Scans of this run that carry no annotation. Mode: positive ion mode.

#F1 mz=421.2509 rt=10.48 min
strong (>30%): 353.1934 355.1939 375.2190 393.2254
medium (5-30%): 129.0033 155.0242 158.0311 164.9917 166.0020 183.0129 261.1331 333.1776 334.8158 335.1673 356.1988 357.2126 370.8068 376.2257

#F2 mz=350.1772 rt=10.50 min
strong (>30%): 327.1608
medium (5-30%): 165.0386 166.0054 189.0209 208.8844 209.0643 216.9930 226.8943 231.0569 235.8914 278.8962 282.8806 307.1392 309.1531 310.1562 325.1501 334.8576 347.1824

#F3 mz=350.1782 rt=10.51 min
strong (>30%): 327.1623
medium (5-30%): 105.0352 151.9972 155.0142 166.9829 179.0201 180.9946 198.8969 202.0278 207.8975 223.0408 226.8935 278.8994 296.9083 312.3635 313.8436 325.1538 328.1809

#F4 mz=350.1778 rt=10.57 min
strong (>30%): 327.1611
medium (5-30%): 117.9552 143.0199 144.9566 151.0997 163.0012 175.0215 200.8756 234.0930 283.0929 285.1181 296.9125 301.0863 303.0984 307.1395 312.3483 322.9420 347.1901

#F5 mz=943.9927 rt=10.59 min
strong (>30%): 944.0042
medium (5-30%): 242.9323 348.9039 378.7704 444.2594 505.1174 531.6500 534.9979 546.7096 592.4941 621.4356 645.3143 694.2354 778.5541 868.5590 904.5862 911.8100 921.9955

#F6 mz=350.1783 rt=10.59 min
strong (>30%): 327.1615 328.1686
medium (5-30%): 159.9680 165.9712 166.8495 183.0078 186.0415 196.8888 217.9333 254.8871 278.8982 282.8846 293.3358 307.1375 309.1475 310.1676 324.0296 347.1891

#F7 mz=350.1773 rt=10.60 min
strong (>30%): 327.1615
medium (5-30%): 125.0076 131.9758 156.0408 201.8898 204.9998 216.0752 226.8893 233.1016 282.8862 291.1580 307.7908 313.3242 316.9975 325.1534 326.1497 328.1629 329.1786

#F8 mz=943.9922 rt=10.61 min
strong (>30%): 943.9948
medium (5-30%): 132.9564 147.1181 274.8000 283.1018 302.8206 305.9036 360.9695 471.6568 588.9589 600.6645 739.3666 827.2228 834.3200 837.5392 857.6628 873.3823 877.6015

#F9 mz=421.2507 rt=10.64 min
strong (>30%): 355.1916 357.2137 375.2154
medium (5-30%): 140.9992 243.0722 283.0967 331.2181 335.1718 336.1721 337.1869 351.1826 353.1909 356.1868 377.2196 380.8115 381.9104 390.4521 393.2398

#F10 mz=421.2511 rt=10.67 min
strong (>30%): 281.0900 339.2034 355.1918 357.2050 375.2287 376.2236
medium (5-30%): 140.9971 213.0237 242.8585 265.0981 333.2694 335.1628 349.1461 353.1739 375.1803 377.1846 380.0245 393.2319

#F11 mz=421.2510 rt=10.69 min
strong (>30%): 333.1438 355.1900 356.1926 357.2106 375.2170 393.2302
medium (5-30%): 88.9669 146.9896 197.9037 229.0525 331.8460 335.1644 336.8501 337.2884 339.1996 369.3105 383.3106 387.9560

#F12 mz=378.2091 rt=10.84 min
strong (>30%): 355.1925
medium (5-30%): 179.0151 333.1471 335.1635 336.1620 337.1845 338.1857 353.1793 356.1953 357.1919
weak (<5%): 138.9827 143.0121 144.9943 157.0000 165.0323 170.0009 253.0839 336.9300

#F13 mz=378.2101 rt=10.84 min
strong (>30%): 355.1910
medium (5-30%): 335.1666 337.1823 353.1913 356.1923
weak (<5%): 149.0075 159.0105 162.9696 177.0414 178.9872 201.0209 233.9973 285.1268 313.3549 333.1688 336.1680 354.1815 368.3537

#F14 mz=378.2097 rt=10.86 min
strong (>30%): 355.1935
medium (5-30%): 335.1687 337.1796 351.1710 353.1822 354.1975 356.1990
weak (<5%): 151.0173 155.0152 165.0048 257.0914 271.1062 331.2145 333.1501 336.1732 339.1805 354.8383 375.2212

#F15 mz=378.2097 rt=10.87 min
strong (>30%): 355.1928
medium (5-30%): 335.1676 336.1752 337.1827 351.1638 353.1892 356.2011
weak (<5%): 130.9827 138.9809 243.0676 293.1169 331.1375 332.8298 333.1661 338.1852 357.2003 358.0761 378.2058

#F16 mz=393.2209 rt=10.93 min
strong (>30%): 149.0215 327.1616 329.1741 347.1880
medium (5-30%): 83.0195 139.0232 159.9686 166.0312 169.0400 189.0097 197.0693 269.0840 307.1285 311.1630 325.1447 345.1768 348.1946 365.1968

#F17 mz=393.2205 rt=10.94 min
strong (>30%): 329.1796 347.1868 365.2005
medium (5-30%): 149.0227 166.9800 201.0526 266.0969 268.9809 311.1638 325.1454 327.1687 331.9435 333.1013 348.1898 366.1985 367.2003 370.2027 371.1793

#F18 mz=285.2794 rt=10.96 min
strong (>30%): 85.0996 285.2824
medium (5-30%): 100.0513 121.0986 133.0910 149.9896 150.9836 164.1505 168.9957 181.1535 187.1723 198.0173 217.0149 218.9986 225.9043 247.2486 263.9782 264.9051

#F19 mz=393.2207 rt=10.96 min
strong (>30%): 149.0231 327.1665 329.1790 347.1852 348.1889 365.1951
medium (5-30%): 165.0392 166.0061 167.0337 207.0543 271.0975 278.1503 285.1136 297.8941 307.1389 325.1374 330.1778 366.2144

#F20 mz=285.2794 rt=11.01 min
strong (>30%): 285.2814
medium (5-30%): 85.1001 95.0902 108.9567 117.0912 121.1039 136.1205 163.1514 176.9490 187.1056 188.9886 199.1464 215.1808 218.9756 219.1983 225.2256 260.9044 263.9150

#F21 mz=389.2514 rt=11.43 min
strong (>30%): 389.2488
medium (5-30%): 129.0533 146.0977 149.0243 156.9973 165.9132 170.9664 195.1714 198.1529 211.9779 248.1526 259.1870 276.9642 284.2682 326.3124 326.9284 364.9153 387.2287

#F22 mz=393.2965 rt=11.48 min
strong (>30%): 199.1683 393.2939
medium (5-30%): 133.1031 133.9807 148.1132 149.0247 167.0330 170.9736 181.0733 184.9220 221.0284 227.0193 257.0362 270.0994 279.1216 301.2566 350.0868 374.1751

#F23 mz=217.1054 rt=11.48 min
strong (>30%): 217.1078
medium (5-30%): 149.0688 155.9928 161.1362 164.9028 169.0347 173.9883 186.9278 201.0836

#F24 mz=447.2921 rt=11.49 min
strong (>30%): 447.2932
medium (5-30%): 91.0542 150.0842 174.9835 187.0304 201.0811 219.0415 223.8103 239.1065 283.2486 338.1843 355.7260 386.1559 425.7338 426.1506 431.1348 437.8600 445.2815

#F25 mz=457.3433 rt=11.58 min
strong (>30%): 457.3411
medium (5-30%): 105.0713 121.0628 133.1091 149.1335 155.0103 162.1374 188.0830 197.1335 235.1586 258.0010 282.2713 289.1592 411.2125 413.0434 420.3374 429.0510 438.1859

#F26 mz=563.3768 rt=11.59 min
strong (>30%): 563.3759
medium (5-30%): 103.0336 117.0955 133.0994 142.1201 177.0495 211.0490 323.0298 342.7956 393.0854 496.5524 521.5938 536.9720 561.3585
weak (<5%): 133.9327 164.0051 224.1797 509.3325

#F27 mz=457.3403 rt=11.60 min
strong (>30%): 457.3418
medium (5-30%): 87.0406 97.1022 117.9998 177.1270 205.0922 282.2845 285.2424 289.1512 291.1625 324.3242 409.2236 455.1881 455.3493
weak (<5%): 96.0810 190.8547 373.2531 421.2445

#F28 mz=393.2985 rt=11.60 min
strong (>30%): 393.2942
medium (5-30%): 113.1284 119.0919 123.1171 147.9773 149.0263 153.0469 185.1063 197.9968 208.0939 219.1086 228.0854 274.8426 283.0435 293.1595 323.0408 327.2706 333.2726

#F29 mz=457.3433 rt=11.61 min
strong (>30%): 457.3405
medium (5-30%): 83.0577 93.0731 137.0462 144.0741 156.9536 165.0632 207.1168 208.9762 284.2436 286.2484 289.1476 313.2760 363.2520 404.3514
weak (<5%): 171.9829 191.1076 439.3997

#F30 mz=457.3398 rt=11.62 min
strong (>30%): 457.3419
medium (5-30%): 119.0849 120.0938 122.0968 133.0986 139.1057 154.9812 172.9186 174.9835 187.0064 200.1773 239.0374 289.1539 314.2859 325.1436 351.1721 438.4123 455.1580

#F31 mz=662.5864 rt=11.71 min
strong (>30%): 662.5903
medium (5-30%): 380.3297 381.3365
weak (<5%): 98.1008 118.0863 143.0839 157.0950 177.1202 219.1959 252.0814 382.3315 422.2862 474.4607 522.5037 533.2048 658.5394 659.4918 660.5774

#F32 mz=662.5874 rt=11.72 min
strong (>30%): 662.5869
medium (5-30%): 380.3329 381.3365
weak (<5%): 126.0590 149.1323 155.0033 172.1082 291.1565 336.3242 337.1877 345.9603 366.3169 382.3498 383.3389 509.4183 624.3601 659.4218 659.4907

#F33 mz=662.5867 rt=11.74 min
strong (>30%): 380.3308 662.5897
medium (5-30%): 381.3363
weak (<5%): 120.0877 136.0615 157.1011 221.1573 264.2657 291.1428 357.2010 364.3001 382.3369 383.3304 427.2339 492.4829 509.4207 646.4678 660.5800

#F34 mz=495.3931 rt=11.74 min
strong (>30%): 98.9835
medium (5-30%): 116.9947 457.3499
weak (<5%): 85.1025 91.0539 126.0225 155.0096 267.1742 269.1858 286.1875 446.3424 493.4236

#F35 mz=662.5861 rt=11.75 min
strong (>30%): 380.3324 662.5875
medium (5-30%): 381.3362 382.3373
weak (<5%): 133.1000 150.1344 157.1030 193.1711 206.1895 208.1271 242.1769 243.2958 291.1430 292.1555 364.2996 383.3436 659.5153 660.5641

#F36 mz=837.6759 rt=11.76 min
strong (>30%): 837.6797
medium (5-30%): 311.2921 312.2955
weak (<5%): 93.0734 107.0827 135.1224 137.1268 144.8635 275.1807 285.2672 313.2986 401.2377 425.3182 680.7355 734.9692 833.7498 834.7390 835.6768

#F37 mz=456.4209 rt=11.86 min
strong (>30%): 456.4221
weak (<5%): 98.9826 109.0641 111.1159 126.0909 134.1008 145.1003 150.1367 159.1129 161.1330 173.1325 174.0238 187.1509 215.1852 245.0790 373.9093 438.4138 439.3901

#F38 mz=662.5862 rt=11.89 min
strong (>30%): 380.3316 662.5875
medium (5-30%): 381.3371 382.3393
weak (<5%): 98.9838 118.0850 157.1010 159.1163 283.2627 291.1472 336.3326 364.2983 365.3098 367.3236 383.3267 659.4415 660.4960 660.5583

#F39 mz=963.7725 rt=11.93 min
strong (>30%): 283.2635 311.2949
medium (5-30%): 284.2684 312.2988
weak (<5%): 98.9840 313.2971 327.2877 415.3457

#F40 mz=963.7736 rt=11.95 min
strong (>30%): 283.2638 311.2940
medium (5-30%): 284.2670 312.2967
weak (<5%): 313.3070

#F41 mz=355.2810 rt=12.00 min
strong (>30%): 355.2830
medium (5-30%): 95.0834 121.0956 147.0842 151.1465 159.1018 165.1626 183.0953 215.0415 230.1437 261.2325 328.8280 331.3009 353.0316 353.2451
weak (<5%): 118.0721 311.1274 320.2995

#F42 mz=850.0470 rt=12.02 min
strong (>30%): 98.9843 807.9984
medium (5-30%): 117.0888 265.2525 267.1724 319.9408 435.3692 579.2455 659.4666 675.9828 809.0191 823.6735 846.6812 850.0490
weak (<5%): 254.1394 325.3266 695.9888 847.5680

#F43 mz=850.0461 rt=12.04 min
strong (>30%): 98.9839 807.9991
medium (5-30%): 116.9942 157.1067 233.1729 234.9639 245.9389 247.9189 266.2818 267.1793 298.2947 311.2885 413.2484 432.3328 563.9733 807.9360 810.0091 850.0380

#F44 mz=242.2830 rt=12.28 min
strong (>30%): 242.2855
medium (5-30%): 83.0119 116.0684 131.9767 136.0767 165.0703 171.1313

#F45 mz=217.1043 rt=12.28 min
strong (>30%): 217.1069
medium (5-30%): 125.0912 133.9299 134.0079

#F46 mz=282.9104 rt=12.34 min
strong (>30%): 259.8945
medium (5-30%): 81.0704 87.0794 97.1026 111.1128 121.0995 149.1349 163.1479 207.0045 226.8927 230.8777 236.8759 239.8918 241.2280 241.8788 252.8721 254.8860 277.9022

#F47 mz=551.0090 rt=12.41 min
strong (>30%): 95.0079 115.9610 117.9585 133.9731 135.9686 471.9886 480.9920 527.9897 537.0063 537.9836
medium (5-30%): 74.9357 173.9452 247.9323 413.4920 420.4908 486.0037 528.4891 528.9947

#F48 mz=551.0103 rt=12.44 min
strong (>30%): 95.0092 115.9633 133.9695 527.9957 536.9968
medium (5-30%): 85.0980 117.9612 225.9333 247.9307 424.9816 450.4830 471.9880 480.9937 481.4962 481.9902 497.4792 526.9804 537.9999

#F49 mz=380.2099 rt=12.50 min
strong (>30%): 116.9834 149.0089 189.0083 203.0229 227.0590 337.1613 339.1842 355.1910 357.1922 359.1888
medium (5-30%): 167.0305 199.0088 205.0144 231.0347 238.9557 241.0752 333.8640 335.1476

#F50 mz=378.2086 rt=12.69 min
strong (>30%): 335.1701 355.1937
medium (5-30%): 147.0067 151.0188 156.9494 162.8931 212.9064 224.0569 230.9272 260.8919 281.1051 294.1072 314.8522 322.9482 325.1790 330.8195 337.8259 356.1935

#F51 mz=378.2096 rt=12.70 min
strong (>30%): 335.1669 355.1896
medium (5-30%): 180.9938 201.0244 206.8563 207.0856 213.0314 218.1285 272.1025 274.8010 310.8701 316.8467 331.2131 331.8215 337.1784 353.1835 354.1985 356.1915

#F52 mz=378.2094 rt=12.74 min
strong (>30%): 355.1933
medium (5-30%): 134.9892 155.0228 159.1184 243.0815 269.0885 314.8625 329.1992 332.8424 333.1690 333.8831 335.1623 335.1924 337.1873 351.1784 354.8213 356.1946 357.2038

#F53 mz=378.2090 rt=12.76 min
strong (>30%): 355.1921
medium (5-30%): 84.9613 143.0034 146.9829 196.0562 202.8778 227.1946 313.1424 316.8651 332.8939 333.1560 334.8838 335.1628 336.1727 337.1881 351.1672 353.1915 356.1960

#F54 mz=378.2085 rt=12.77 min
strong (>30%): 353.1948 355.1924
medium (5-30%): 141.0007 144.9612 151.0233 167.0126 170.9883 176.0058 201.9950 227.1974 310.1614 314.8510 331.1361 335.1678 337.1824 338.1820 338.4055 356.1912

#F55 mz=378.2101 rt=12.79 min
strong (>30%): 335.1676 337.1861 355.1956
medium (5-30%): 175.8905 180.9980 258.9182 283.1111 286.1407 315.8234 329.8300 330.8796 332.7762 333.1395 333.1710 336.1837 351.1672 353.1815 356.1927

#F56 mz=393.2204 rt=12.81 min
strong (>30%): 149.0226 347.1883
medium (5-30%): 138.9879 151.0342 159.9650 167.0432 172.9870 209.0193 252.0757 285.9626 303.1170 307.1430 308.1427 327.1847 328.1873 335.1609 365.2041 393.2263

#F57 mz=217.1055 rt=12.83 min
strong (>30%): 217.1047
medium (5-30%): 113.9580 126.9730 131.9710 144.9822 156.9961 166.0483 172.9754 175.9598 176.9548 176.9816 192.9671 193.9706 194.9745 198.1850 203.8826 209.0082
weak (<5%): 156.8154

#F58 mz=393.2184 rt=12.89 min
strong (>30%): 347.1867
medium (5-30%): 133.1033 140.9992 149.0255 175.0055 176.9806 239.0570 267.9417 299.0530 318.8346 321.3454 327.1559 329.1800 347.1246 348.1907 348.8849 355.1924 365.1959

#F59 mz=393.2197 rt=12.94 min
strong (>30%): 327.1606 329.1825 347.1876
medium (5-30%): 90.9488 140.9961 148.9978 149.0244 165.0245 179.0237 256.8810 257.0818 326.1544 330.1852 342.2475 348.1874 365.2026 367.1917 370.2079

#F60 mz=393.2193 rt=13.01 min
strong (>30%): 149.0240 347.1882
medium (5-30%): 95.0864 151.9903 153.0269 181.1169 254.8925 255.0812 295.8871 327.1283 327.1753 329.1799 330.1817 333.1424 344.3261 348.2016 354.1880 365.1975

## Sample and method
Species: Homo sapiens
MS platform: maXis
Study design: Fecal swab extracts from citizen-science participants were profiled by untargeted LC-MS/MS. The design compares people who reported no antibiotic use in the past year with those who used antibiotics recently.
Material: feces (swab extract)
Method: RP C18 LC-MS/MS positive, maXis qTOF
Extract: 90% ethanol
Dataset: AMG 500 antibiotics 09222016
MassIVE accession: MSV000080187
